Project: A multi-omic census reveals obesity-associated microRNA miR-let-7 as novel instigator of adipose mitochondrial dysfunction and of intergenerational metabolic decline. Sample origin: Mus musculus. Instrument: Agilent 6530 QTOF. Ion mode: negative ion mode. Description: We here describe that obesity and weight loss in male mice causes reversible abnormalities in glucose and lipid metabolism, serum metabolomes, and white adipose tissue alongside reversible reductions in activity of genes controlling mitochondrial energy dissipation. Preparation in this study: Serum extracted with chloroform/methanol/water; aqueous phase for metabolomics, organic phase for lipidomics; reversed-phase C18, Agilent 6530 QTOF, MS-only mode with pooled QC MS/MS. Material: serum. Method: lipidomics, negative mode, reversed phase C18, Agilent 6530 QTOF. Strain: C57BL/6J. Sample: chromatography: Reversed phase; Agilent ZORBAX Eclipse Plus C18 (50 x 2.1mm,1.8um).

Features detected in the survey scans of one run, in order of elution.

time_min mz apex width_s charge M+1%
8.15 826.622 1.8e3 8 1 78
8.15 786.674 1.4e3 6 - -
8.15 587.001 1.4e3 52 - -
8.16 664.622 2.2e3 10 - -
8.16 686.604 1.8e3 10 1 29
8.16 171.099 1.1e3 5 - -
8.17 226.978 1.2e3 7 - -
8.19 806.648 1.3e3 10 - -
8.19 299.141 1.2e3 4 - -
8.20 234.974 1.4e3 35 - -
8.20 744.992 1.1e3 4 - -
8.20 297.079 1.5e3 29 - -
8.20 311.169 1.3e3 10 - -
8.20 738.655 1.2e3 6 - -
8.21 397.220 1.2e3 5 - -
8.21 754.679 1.2e3 10 - -
8.22 1013.777 2.1e3 8 - -
8.22 220.997 1.8e3 27 - -
8.22 403.002 1.7e3 58 - -
8.22 269.243 1.2e3 21 - -
8.22 366.996 1.1e3 2 - -
8.22 142.115 1.1e3 7 - -
8.24 711.634 1.1e3 3 - -
8.25 529.642 1.6e3 7 - -
8.25 325.180 1.2e3 24 - -
8.25 202.984 1.2e3 14 - -
8.25 454.118 1.1e3 28 - -
8.25 489.279 1.7e3 22 - -
8.25 397.224 1.3e3 63 - -
8.25 301.006 1.1e3 30 - -
8.25 990.784 1.1e3 10 - -
8.26 1014.788 2.0e3 14 - -
8.26 277.182 1.9e3 20 - -
8.26 720.646 1.7e3 10 1 58
8.26 389.021 1.1e3 9 - -
8.27 253.030 1.6e3 7 - -
8.27 478.987 1.1e3 40 - -
8.28 181.069 1.2e3 19 - -
8.29 282.248 1.5e3 11 - -
8.30 417.033 1.6e3 16 - -
